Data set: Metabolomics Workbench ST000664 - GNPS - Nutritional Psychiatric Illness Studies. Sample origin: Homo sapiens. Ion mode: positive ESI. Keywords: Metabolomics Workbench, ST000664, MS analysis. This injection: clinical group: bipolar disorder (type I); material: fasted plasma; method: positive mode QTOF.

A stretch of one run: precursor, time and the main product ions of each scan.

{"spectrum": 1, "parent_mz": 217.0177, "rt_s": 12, "peak_mz": [175.977, 173.071, 158.002, 157.010, 155.058, 98.969, 97.988, 54.983], "y": [6, 13, 82, 9, 12, 100, 4, 5]}

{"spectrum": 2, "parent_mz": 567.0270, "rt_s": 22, "peak_mz": [561.318, 555.645, 309.169, 243.137, 221.122, 199.114, 198.086, 177.102, 175.088, 155.088, 133.076, 124.075, 89.055], "y": [100, 31, 14, 5, 8, 17, 5, 43, 4, 10, 64, 8, 31]}

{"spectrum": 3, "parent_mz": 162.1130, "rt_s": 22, "peak_mz": [103.034, 102.086, 85.024, 60.079, 59.071, 58.065, 57.032], "y": [100, 44, 67, 67, 12, 21, 14]}

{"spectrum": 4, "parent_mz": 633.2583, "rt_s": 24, "peak_mz": [633.251, 615.238, 597.228, 538.893, 534.826, 496.900, 472.863, 452.812, 436.830, 427.141, 414.903, 398.937, 332.900, 316.918, 308.856, 301.119, 300.945, 299.144, 294.875, 292.878, 283.114, 278.899, 255.115, 234.917, 218.943, 136.942, 114.894, 112.895], "y": [100, 3, 4, 3, 4, 3, 5, 9, 4, 5, 4, 6, 3, 6, 3, 6, 3, 12, 7, 11, 4, 3, 6, 5, 3, 6, 4, 6]}

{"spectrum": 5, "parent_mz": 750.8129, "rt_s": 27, "peak_mz": [750.809, 652.893, 652.842, 586.820, 578.891, 570.836, 554.857, 496.897, 488.832, 472.857, 456.885, 414.900, 398.917, 390.849, 374.872, 358.864, 332.894, 316.919, 308.846, 300.942, 292.878, 276.907, 234.915, 218.947, 210.870, 176.873, 136.940, 112.898], "y": [98, 8, 61, 13, 4, 56, 44, 9, 28, 62, 29, 16, 5, 10, 12, 7, 12, 39, 13, 17, 100, 12, 13, 15, 4, 5, 16, 21]}

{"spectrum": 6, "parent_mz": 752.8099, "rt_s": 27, "peak_mz": [752.816, 654.899, 654.879, 654.834, 588.821, 578.877, 572.890, 572.834, 570.839, 556.869, 554.868, 490.824, 474.857, 472.857, 458.880, 392.905, 376.934, 332.894, 316.919, 310.848, 308.849, 300.942, 294.933, 294.871, 292.877, 234.916, 218.943, 136.942], "y": [100, 10, 17, 28, 11, 15, 22, 48, 13, 25, 13, 19, 32, 17, 13, 35, 11, 14, 16, 20, 14, 13, 15, 53, 35, 10, 12, 17]}

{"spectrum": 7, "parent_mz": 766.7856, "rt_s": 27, "peak_mz": [766.788, 668.812, 586.807, 570.833, 530.824, 512.888, 504.824, 496.896, 488.831, 472.857, 414.898, 390.854, 374.871, 332.890, 316.921, 308.847, 300.947, 292.876, 234.922, 218.942, 136.940, 112.895], "y": [99, 52, 59, 76, 4, 9, 5, 10, 56, 39, 8, 20, 4, 17, 30, 34, 6, 100, 16, 9, 15, 7]}

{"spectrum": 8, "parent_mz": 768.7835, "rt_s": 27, "peak_mz": [768.781, 708.771, 708.733, 670.829, 670.801, 588.859, 588.802, 586.799, 572.848, 572.822, 496.907, 490.830, 488.833, 474.857, 472.851, 414.905, 392.907, 376.932, 334.906, 332.897, 318.923, 316.922, 310.849, 294.924, 294.872, 292.878, 234.918, 136.940], "y": [100, 11, 14, 28, 33, 13, 63, 17, 19, 34, 12, 45, 18, 27, 14, 12, 56, 11, 13, 11, 14, 26, 39, 14, 58, 31, 14, 17]}

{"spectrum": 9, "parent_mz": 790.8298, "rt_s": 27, "peak_mz": [790.834, 692.941, 692.888, 692.855, 692.769, 626.830, 610.897, 610.849, 594.969, 594.880, 594.785, 528.881, 528.850, 512.873, 496.899, 496.819, 430.871, 414.898, 398.927, 332.894, 316.920, 300.947, 234.916, 218.943, 136.940], "y": [100, 6, 4, 36, 5, 8, 6, 65, 3, 79, 6, 4, 4, 61, 57, 4, 7, 45, 15, 45, 77, 8, 36, 15, 24]}

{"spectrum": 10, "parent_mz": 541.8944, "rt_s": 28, "peak_mz": [541.891, 459.908, 459.891, 445.900, 443.912, 421.930, 383.944, 377.935, 376.932, 316.951, 279.957, 181.970, 176.880, 156.047, 136.975, 136.942, 94.931], "y": [88, 37, 100, 26, 52, 24, 4, 60, 16, 7, 17, 21, 8, 19, 5, 22, 6]}

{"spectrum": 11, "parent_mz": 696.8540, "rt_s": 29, "peak_mz": [636.807, 634.940, 634.812, 598.846, 592.801, 581.535, 494.837, 456.868, 456.832, 440.847, 438.860, 396.837, 356.860, 236.917, 236.906, 180.967, 176.875, 160.898], "y": [43, 26, 26, 79, 33, 49, 8, 7, 22, 53, 36, 27, 6, 5, 10, 14, 100, 4]}

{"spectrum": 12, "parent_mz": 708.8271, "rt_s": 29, "peak_mz": [708.821, 664.892, 648.815, 646.682, 610.835, 512.892, 425.127, 402.892, 374.810, 332.884, 316.925, 316.917, 234.913, 176.871, 136.941], "y": [100, 12, 24, 48, 17, 21, 39, 9, 27, 34, 25, 17, 65, 80, 33]}

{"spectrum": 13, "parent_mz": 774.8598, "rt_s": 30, "peak_mz": [496.893, 316.925, 234.910, 218.950, 176.875], "y": [42, 100, 38, 37, 17]}

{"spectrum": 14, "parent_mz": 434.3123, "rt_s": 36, "peak_mz": [434.313, 417.218, 283.144, 282.142, 137.084, 136.083, 135.081, 121.092, 120.089, 119.086, 59.063], "y": [77, 100, 7, 5, 4, 12, 14, 6, 24, 41, 11]}

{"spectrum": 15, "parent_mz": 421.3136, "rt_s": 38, "peak_mz": [421.316, 376.258, 302.193, 292.200], "y": [41, 100, 7, 7]}

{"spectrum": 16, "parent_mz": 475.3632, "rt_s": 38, "peak_mz": [475.365, 376.260, 119.085, 100.114, 60.065, 59.062], "y": [77, 68, 4, 9, 22, 100]}

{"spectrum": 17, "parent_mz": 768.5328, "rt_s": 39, "peak_mz": [768.527, 751.515, 454.169, 453.166, 393.283, 376.260], "y": [13, 9, 37, 23, 48, 100]}

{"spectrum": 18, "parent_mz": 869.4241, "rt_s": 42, "peak_mz": [455.169, 454.171, 453.167], "y": [100, 62, 41]}

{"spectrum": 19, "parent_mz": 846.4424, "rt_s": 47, "peak_mz": [846.440, 432.238, 415.212, 281.138, 119.086], "y": [11, 31, 100, 6, 10]}

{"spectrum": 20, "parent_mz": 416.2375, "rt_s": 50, "peak_mz": [136.084, 135.080, 120.089, 119.086], "y": [7, 13, 61, 100]}

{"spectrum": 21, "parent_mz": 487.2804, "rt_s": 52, "peak_mz": [487.283, 470.360, 469.320, 445.017, 427.012, 426.966, 324.899, 232.985, 73.077, 59.062], "y": [100, 1, 1, 1, 2, 1, 2, 1, 2, 20]}

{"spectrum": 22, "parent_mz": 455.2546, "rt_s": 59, "peak_mz": [455.254, 438.344, 420.310, 59.063], "y": [100, 3, 2, 35]}

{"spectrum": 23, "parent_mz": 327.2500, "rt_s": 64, "peak_mz": [309.192, 251.044, 233.048, 233.033, 228.100, 227.074, 225.014, 215.026, 168.060, 159.119, 153.071, 152.062, 123.111, 98.984, 95.094, 95.084, 81.068, 77.040, 71.085, 59.064], "y": [15, 42, 20, 27, 10, 26, 13, 82, 25, 11, 32, 100, 19, 28, 4, 19, 28, 10, 7, 28]}

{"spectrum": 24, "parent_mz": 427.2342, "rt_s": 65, "peak_mz": [427.234, 410.321, 363.336, 59.063], "y": [100, 3, 4, 46]}

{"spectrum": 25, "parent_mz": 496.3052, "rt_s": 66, "peak_mz": [496.303, 479.355, 478.364, 443.361, 397.222, 397.197, 283.173, 263.128, 129.052, 119.088, 100.111, 83.088], "y": [100, 23, 6, 6, 6, 60, 18, 80, 3, 5, 25, 9]}

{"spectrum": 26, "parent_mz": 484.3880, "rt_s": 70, "peak_mz": [484.384, 467.404, 467.369, 467.334, 449.364, 431.353, 421.377, 421.367, 413.341, 403.361, 403.334, 397.203, 389.340, 385.345, 361.294, 327.209, 327.189, 317.241, 315.284, 291.235, 284.178, 279.237, 273.245, 263.127, 221.127, 133.086, 89.061, 88.076], "y": [100, 6, 81, 4, 68, 63, 7, 21, 39, 30, 4, 8, 12, 4, 4, 5, 10, 4, 4, 5, 9, 8, 7, 15, 4, 12, 5, 9]}

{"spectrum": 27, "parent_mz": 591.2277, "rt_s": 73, "peak_mz": [591.222, 195.035, 116.967], "y": [11, 100, 8]}

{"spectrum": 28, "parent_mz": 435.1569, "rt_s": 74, "peak_mz": [435.155, 418.345, 375.002, 323.150, 314.990, 305.141, 211.026, 193.012], "y": [100, 2, 2, 3, 5, 24, 2, 14]}

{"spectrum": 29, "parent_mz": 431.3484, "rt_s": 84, "peak_mz": [431.348, 237.083, 195.034, 59.063], "y": [100, 16, 9, 79]}

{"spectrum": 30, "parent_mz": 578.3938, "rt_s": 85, "peak_mz": [578.395, 520.341, 502.329, 184.072], "y": [13, 100, 8, 14]}
